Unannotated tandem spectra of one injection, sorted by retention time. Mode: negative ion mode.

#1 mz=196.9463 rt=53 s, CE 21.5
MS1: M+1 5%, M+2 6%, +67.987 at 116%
(182.005,2)
(165.018,18)
(153.091,6)
(129.054,2)
(126.904,2)
(112.984,100)
(96.959,1)
(95.049,1)

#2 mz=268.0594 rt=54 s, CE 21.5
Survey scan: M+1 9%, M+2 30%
(268.059,71)
(232.082,65)
(199.883,10)
(172.060,17)
(172.024,21)
(152.883,10)
(112.003,20)
(94.923,24)
(92.926,26)
(61.987,100)

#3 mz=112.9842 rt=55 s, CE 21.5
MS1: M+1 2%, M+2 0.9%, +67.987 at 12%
(112.984,17)
(84.989,7)
(77.883,5)
(71.023,12)
(71.018,12)
(68.994,100)
(62.991,4)

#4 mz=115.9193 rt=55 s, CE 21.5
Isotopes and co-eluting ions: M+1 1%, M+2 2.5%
(115.919,100)
(99.924,11)
(70.921,1)

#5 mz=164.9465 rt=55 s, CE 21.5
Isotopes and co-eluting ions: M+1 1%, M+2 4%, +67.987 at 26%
(96.959,100)

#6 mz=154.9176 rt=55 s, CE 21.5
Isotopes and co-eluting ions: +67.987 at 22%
(154.918,7)
(96.959,100)
(94.924,2)

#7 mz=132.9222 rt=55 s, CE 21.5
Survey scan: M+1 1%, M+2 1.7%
(132.922,23)
(116.927,1)
(116.919,4)
(115.919,100)
(100.932,7)

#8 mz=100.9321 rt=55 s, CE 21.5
(100.932,100)
(52.057,1)

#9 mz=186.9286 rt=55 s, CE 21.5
(186.929,100)
(169.086,4)
(158.933,15)
(143.106,3)
(129.054,8)
(125.096,51)
(125.059,2)
(118.941,12)
(102.955,29)
(59.012,4)

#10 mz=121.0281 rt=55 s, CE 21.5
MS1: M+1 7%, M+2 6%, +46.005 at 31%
(121.028,100)
(70.167,4)
(70.163,1)
(61.987,1)

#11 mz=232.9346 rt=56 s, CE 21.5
(186.929,100)
(164.946,45)
(145.013,25)
(129.018,84)
(115.002,33)
(111.007,37)
(99.007,53)
(96.959,82)
(72.992,18)
(57.033,26)

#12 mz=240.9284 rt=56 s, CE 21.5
(208.985,41)
(205.035,58)
(191.019,69)
(173.008,94)
(142.997,20)
(129.018,100)
(112.986,10)
(111.007,10)
(104.952,36)
(99.007,29)

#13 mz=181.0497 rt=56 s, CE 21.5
(149.023,12)
(112.984,100)
(96.959,18)
(70.006,1)

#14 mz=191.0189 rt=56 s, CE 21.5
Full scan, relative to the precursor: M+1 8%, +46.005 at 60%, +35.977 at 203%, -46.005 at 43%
(191.019,9)
(146.937,3)
(129.018,100)
(112.987,7)
(102.947,3)
(101.023,3)
(99.007,13)
(85.028,15)
(71.012,3)
(57.033,17)

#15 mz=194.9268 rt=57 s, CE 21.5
(194.927,9)
(148.917,1)
(96.959,100)
(92.927,3)
(70.076,2)

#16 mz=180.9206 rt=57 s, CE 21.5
(149.023,15)
(112.984,100)
(96.959,25)

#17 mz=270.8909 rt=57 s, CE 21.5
(270.890,3)
(233.066,5)
(202.903,12)
(186.929,100)
(173.008,6)
(129.018,5)
(112.985,3)
(111.007,2)
(102.955,2)
(99.007,3)

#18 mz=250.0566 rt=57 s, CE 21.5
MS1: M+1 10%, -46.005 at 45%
(204.051,53)
(173.008,24)
(172.024,95)
(144.029,94)
(129.018,100)
(113.987,73)
(112.984,88)
(112.003,84)
(99.007,25)
(92.927,21)

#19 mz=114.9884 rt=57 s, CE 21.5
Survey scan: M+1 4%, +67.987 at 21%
(99.924,100)
(97.930,6)
(95.028,2)
(84.989,2)
(71.049,5)
(71.012,3)
(70.938,13)
(68.994,7)
(60.002,2)
(59.012,2)

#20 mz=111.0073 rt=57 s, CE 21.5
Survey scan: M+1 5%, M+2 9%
(111.007,41)
(84.008,6)
(83.012,100)
(70.048,38)
(55.017,13)

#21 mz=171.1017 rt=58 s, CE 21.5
(171.102,100)
(142.013,2)
(127.112,3)
(127.075,18)
(112.003,3)
(109.064,1)
(102.955,25)
(96.959,18)
(84.007,1)
(83.012,2)

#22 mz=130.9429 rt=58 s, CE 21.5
(130.943,3)
(116.927,3)
(116.920,5)
(115.919,100)
(113.925,39)
(100.932,42)
(99.924,15)
(87.044,20)
(85.064,26)
(59.012,9)

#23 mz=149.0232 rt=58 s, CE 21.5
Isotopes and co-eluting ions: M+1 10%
(149.023,100)
(122.031,2)
(121.028,80)
(110.019,1)
(108.021,1)
(93.946,1)
(61.055,1)

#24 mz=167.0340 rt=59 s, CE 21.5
(167.034,52)
(153.006,2)
(152.010,13)
(149.023,7)
(123.080,2)
(123.044,12)
(98.963,17)
(98.954,100)
(96.959,9)
(70.890,3)

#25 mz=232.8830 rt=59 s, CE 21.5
(186.929,93)
(164.946,41)
(145.013,8)
(129.018,25)
(115.002,11)
(112.987,7)
(111.007,13)
(99.007,20)
(96.959,100)
(57.033,9)

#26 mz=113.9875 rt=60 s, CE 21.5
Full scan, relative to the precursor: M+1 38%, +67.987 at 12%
(113.987,25)
(97.930,55)
(88.090,5)
(71.054,29)
(69.998,90)
(68.994,100)

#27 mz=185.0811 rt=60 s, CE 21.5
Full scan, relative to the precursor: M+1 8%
(185.081,100)
(142.094,1)
(141.091,29)
(123.080,1)
(117.054,1)
(115.039,1)

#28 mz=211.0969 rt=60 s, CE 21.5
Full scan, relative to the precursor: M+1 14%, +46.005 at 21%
(211.097,47)
(193.086,3)
(179.034,3)
(173.008,8)
(168.110,2)
(167.144,2)
(167.107,100)
(164.934,2)
(142.997,8)
(123.117,2)

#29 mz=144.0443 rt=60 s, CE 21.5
(144.044,100)
(132.922,1)
(116.928,2)
(115.919,53)
(101.059,6)
(100.932,19)
(99.924,1)
(99.080,5)
(83.049,1)
(71.012,1)

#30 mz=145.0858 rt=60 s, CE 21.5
(145.086,45)
(116.927,5)
(116.919,10)
(115.919,100)
(101.932,6)
(101.059,22)
(100.932,54)
(99.924,6)
(99.080,26)
(59.012,3)

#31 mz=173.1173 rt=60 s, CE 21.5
(173.117,78)
(155.070,8)
(142.997,100)
(137.023,12)
(129.091,15)
(112.987,78)
(99.007,32)
(71.012,26)
(59.012,19)
(57.033,31)

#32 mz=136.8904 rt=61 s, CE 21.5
(136.890,100)
(93.033,3)

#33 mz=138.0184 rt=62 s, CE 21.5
(138.018,100)
(108.020,10)
(94.036,1)

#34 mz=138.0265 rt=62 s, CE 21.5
(138.027,100)
(108.020,15)

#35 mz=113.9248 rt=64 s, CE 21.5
(113.925,100)
(97.930,11)
(69.998,40)
(68.994,44)

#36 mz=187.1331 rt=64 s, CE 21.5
(187.133,100)
(169.123,5)
(169.086,6)
(143.107,9)
(129.091,4)
(129.054,6)
(125.096,43)
(116.927,5)
(99.924,5)
(59.012,8)

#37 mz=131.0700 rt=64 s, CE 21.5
(131.070,100)
(115.919,52)
(113.925,63)
(100.932,20)
(99.924,77)
(87.043,21)
(85.064,35)
(59.012,15)

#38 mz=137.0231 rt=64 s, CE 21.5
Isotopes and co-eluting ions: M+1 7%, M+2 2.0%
(137.023,100)
(108.020,1)
(93.033,1)

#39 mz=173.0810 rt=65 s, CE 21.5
(173.081,100)
(155.107,11)
(142.998,14)
(127.111,33)
(116.927,12)
(112.987,12)
(111.080,13)
(99.924,11)
(59.012,97)
(57.033,13)

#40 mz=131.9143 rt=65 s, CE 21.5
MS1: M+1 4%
(115.919,100)
(100.932,3)
(99.924,21)

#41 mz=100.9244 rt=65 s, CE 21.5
(101.059,1)
(100.959,2)
(100.932,100)
(100.924,69)
(99.956,1)
(99.924,42)

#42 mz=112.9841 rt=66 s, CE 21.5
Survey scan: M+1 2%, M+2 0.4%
(112.984,10)
(71.021,2)
(68.994,100)

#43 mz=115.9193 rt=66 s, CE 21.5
(115.919,100)
(99.924,11)
(69.940,3)

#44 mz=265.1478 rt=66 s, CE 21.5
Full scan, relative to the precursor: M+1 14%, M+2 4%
(265.148,100)
(96.958,1)

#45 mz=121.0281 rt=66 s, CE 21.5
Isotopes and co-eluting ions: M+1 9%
(121.028,100)
(71.158,1)

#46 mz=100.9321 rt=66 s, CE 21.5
(100.959,1)
(100.953,1)
(100.932,100)
(100.924,63)
(100.899,1)
(99.924,36)

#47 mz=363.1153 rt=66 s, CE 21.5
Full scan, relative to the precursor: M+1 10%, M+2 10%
(265.148,26)
(96.959,100)

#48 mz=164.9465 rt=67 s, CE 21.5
(156.853,1)
(121.028,3)
(96.959,100)
(79.892,1)

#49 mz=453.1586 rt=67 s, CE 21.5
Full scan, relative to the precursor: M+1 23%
(207.134,1)
(187.161,1)
(160.891,2)
(158.974,100)
(115.919,35)
(112.984,3)
(108.027,1)
(100.932,19)

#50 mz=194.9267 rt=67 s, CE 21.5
(194.927,10)
(148.917,3)
(115.919,2)
(104.928,2)
(96.959,100)
(92.927,4)

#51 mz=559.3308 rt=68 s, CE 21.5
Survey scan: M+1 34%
(265.148,100)
(68.982,4)

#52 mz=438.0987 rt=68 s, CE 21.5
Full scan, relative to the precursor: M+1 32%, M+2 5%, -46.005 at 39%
(393.101,100)
(358.087,20)
(320.073,6)
(314.098,4)
(171.946,10)
(144.922,84)
(116.927,21)
(115.919,49)
(100.932,22)
(99.924,24)

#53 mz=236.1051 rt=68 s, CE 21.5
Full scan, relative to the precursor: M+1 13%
(236.105,100)
(218.095,1)
(192.115,2)

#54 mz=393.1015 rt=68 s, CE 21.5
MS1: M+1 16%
(393.101,100)
(375.089,2)
(336.032,3)
(320.072,4)
(172.954,1)
(171.946,15)
(116.927,5)
(115.919,1)
(100.925,1)
(99.924,4)

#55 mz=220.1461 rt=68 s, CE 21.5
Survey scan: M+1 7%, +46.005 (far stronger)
(220.146,100)
(177.091,1)
(149.096,1)
(121.028,1)
(71.049,1)

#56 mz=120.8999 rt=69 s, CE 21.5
(120.900,15)
(97.268,10)
(69.376,100)
(67.669,5)
(62.895,6)

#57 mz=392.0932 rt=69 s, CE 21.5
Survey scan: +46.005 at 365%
(320.072,41)
(171.946,25)
(116.927,65)
(115.919,18)
(99.924,100)
(96.959,32)

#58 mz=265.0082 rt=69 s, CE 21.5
(96.958,100)

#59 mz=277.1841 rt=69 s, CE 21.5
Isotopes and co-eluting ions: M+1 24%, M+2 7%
(277.184,100)
(79.957,2)

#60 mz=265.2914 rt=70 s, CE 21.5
(96.958,100)
(69.940,33)

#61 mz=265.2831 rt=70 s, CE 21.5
(96.958,100)

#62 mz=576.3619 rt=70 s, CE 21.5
(266.151,15)
(265.148,100)
(248.861,1)
(109.059,1)

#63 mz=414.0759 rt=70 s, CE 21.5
(414.074,2)
(370.086,5)
(358.086,3)
(266.151,7)
(265.148,100)
(154.894,2)
(69.002,14)

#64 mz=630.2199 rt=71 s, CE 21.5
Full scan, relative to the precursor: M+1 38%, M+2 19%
(366.081,9)
(365.073,100)
(364.064,4)
(285.116,6)
(265.148,13)
(180.890,57)
(179.881,10)
(116.927,8)
(115.919,4)
(69.924,19)

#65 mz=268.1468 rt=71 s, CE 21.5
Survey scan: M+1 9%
(268.147,100)
(224.173,1)
(98.954,1)

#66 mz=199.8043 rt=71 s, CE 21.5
(199.804,100)
(170.880,1)
(164.835,15)
(162.838,16)
(155.892,6)
(99.924,1)

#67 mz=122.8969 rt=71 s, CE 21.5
(122.897,7)
(96.086,5)
(69.042,31)
(69.037,100)
(53.010,5)

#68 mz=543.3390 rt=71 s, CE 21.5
(404.101,3)
(265.148,100)
(265.120,6)
(112.983,4)
(53.061,3)

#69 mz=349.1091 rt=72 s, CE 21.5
(323.316,2)
(319.925,3)
(305.210,3)
(265.176,5)
(265.148,100)
(201.241,3)
(198.803,3)
(69.945,5)
(69.942,27)
(69.938,4)

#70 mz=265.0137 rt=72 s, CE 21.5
(96.958,100)

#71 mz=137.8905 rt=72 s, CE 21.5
(137.890,100)
(108.020,3)

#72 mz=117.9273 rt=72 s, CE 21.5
(117.927,100)
(101.929,2)
(101.923,3)
(100.924,9)
(99.924,43)
(93.895,1)
(90.121,1)
(62.930,1)

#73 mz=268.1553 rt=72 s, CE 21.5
(250.152,27)
(224.172,78)
(141.091,27)
(98.954,46)
(71.058,100)

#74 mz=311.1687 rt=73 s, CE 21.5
(311.169,100)
(293.212,23)
(275.202,6)
(267.196,2)
(265.147,4)
(201.112,12)
(185.117,5)
(171.102,56)
(139.112,8)
(121.101,2)

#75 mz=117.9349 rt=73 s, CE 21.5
(101.923,7)
(100.924,15)
(99.924,100)
(70.036,13)
(70.032,14)

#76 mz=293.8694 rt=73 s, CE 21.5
(249.186,1)
(237.109,18)
(236.105,100)
(222.158,11)
(221.154,61)
(220.146,9)
(200.858,4)
(193.159,3)
(71.012,7)

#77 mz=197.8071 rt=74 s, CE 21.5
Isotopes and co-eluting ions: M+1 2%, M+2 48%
(197.807,100)
(162.838,24)
(160.841,10)

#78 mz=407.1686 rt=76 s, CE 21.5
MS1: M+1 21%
(112.984,100)
(68.994,7)

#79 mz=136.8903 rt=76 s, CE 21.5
(136.890,100)
(93.033,1)

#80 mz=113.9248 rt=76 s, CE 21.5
(113.925,100)
(97.930,12)
(69.998,23)
(68.994,29)

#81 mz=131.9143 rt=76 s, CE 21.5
(115.919,100)
(100.932,6)
(99.924,25)
(97.268,1)
(85.624,1)
(81.384,1)
(69.523,16)
(62.185,1)
(57.745,1)

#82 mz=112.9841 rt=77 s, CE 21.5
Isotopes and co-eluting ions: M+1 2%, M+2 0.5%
(112.984,10)
(70.844,2)
(68.994,100)

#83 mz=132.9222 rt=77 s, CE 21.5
(132.922,18)
(116.920,4)
(115.919,100)
(100.932,6)
(100.925,1)

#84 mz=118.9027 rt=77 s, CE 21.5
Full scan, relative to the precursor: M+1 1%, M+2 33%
(118.903,84)
(101.923,45)
(100.924,100)
(99.924,19)
(89.924,19)

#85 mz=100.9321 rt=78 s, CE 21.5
(100.964,1)
(100.932,100)
(100.924,80)
(100.903,1)
(99.924,43)

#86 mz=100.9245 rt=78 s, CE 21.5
(100.924,100)
(69.995,6)
(69.991,2)

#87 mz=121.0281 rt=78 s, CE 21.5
(121.028,100)
(57.039,2)

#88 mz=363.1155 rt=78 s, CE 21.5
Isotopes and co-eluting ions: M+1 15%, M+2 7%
(344.865,3)
(265.148,32)
(178.895,8)
(96.959,100)
(77.982,2)
(73.044,2)
(70.882,14)

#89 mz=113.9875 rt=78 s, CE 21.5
(113.988,22)
(97.930,46)
(74.884,4)
(69.998,79)
(68.994,100)

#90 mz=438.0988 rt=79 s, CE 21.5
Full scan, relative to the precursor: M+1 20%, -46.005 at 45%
(393.100,100)
(358.087,18)
(203.021,5)
(171.945,7)
(144.922,85)
(116.927,12)
(115.919,46)
(100.932,18)
(99.924,31)
(61.055,5)

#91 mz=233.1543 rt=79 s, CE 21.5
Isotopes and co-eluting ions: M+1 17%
(233.154,100)
(120.856,2)
(83.049,3)

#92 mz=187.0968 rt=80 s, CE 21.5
(187.097,100)
(159.892,8)
(143.898,8)
(142.928,11)
(141.128,8)
(125.096,43)
(113.925,33)
(99.924,22)
(98.938,13)
(97.930,10)

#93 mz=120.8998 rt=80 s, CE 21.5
(103.202,6)
(97.268,7)
(77.754,6)
(76.371,6)
(69.470,100)
(69.466,13)

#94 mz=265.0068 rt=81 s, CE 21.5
(96.958,100)
(69.940,66)

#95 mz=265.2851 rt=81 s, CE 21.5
(96.958,100)

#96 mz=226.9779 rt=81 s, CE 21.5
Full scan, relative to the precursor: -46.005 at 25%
(180.911,17)
(115.126,6)
(112.984,100)
(68.994,6)

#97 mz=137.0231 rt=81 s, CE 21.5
(137.023,100)
(93.045,7)
(93.033,8)

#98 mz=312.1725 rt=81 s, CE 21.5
(312.172,100)
(294.215,7)
(172.105,8)
(171.101,6)

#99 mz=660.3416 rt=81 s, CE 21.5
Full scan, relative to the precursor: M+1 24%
(597.622,3)
(494.741,3)
(265.148,100)
(265.117,3)
(52.996,3)

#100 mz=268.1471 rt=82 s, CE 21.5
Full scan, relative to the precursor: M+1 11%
(268.147,100)
(98.954,1)
(69.686,11)

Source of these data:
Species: Solanum lycopersicum
Acquired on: Thermo Q Exactive Plus Orbitrap
Preparation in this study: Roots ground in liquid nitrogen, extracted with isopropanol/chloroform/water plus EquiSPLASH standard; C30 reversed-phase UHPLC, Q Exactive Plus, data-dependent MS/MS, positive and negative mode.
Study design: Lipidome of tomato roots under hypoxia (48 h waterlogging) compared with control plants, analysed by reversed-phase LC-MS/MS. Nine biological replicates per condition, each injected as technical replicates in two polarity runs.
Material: roots
Treatment: control (no waterlogging)
Strain: Moneymaker
Method: C30 reversed phase, negative mode
Extract: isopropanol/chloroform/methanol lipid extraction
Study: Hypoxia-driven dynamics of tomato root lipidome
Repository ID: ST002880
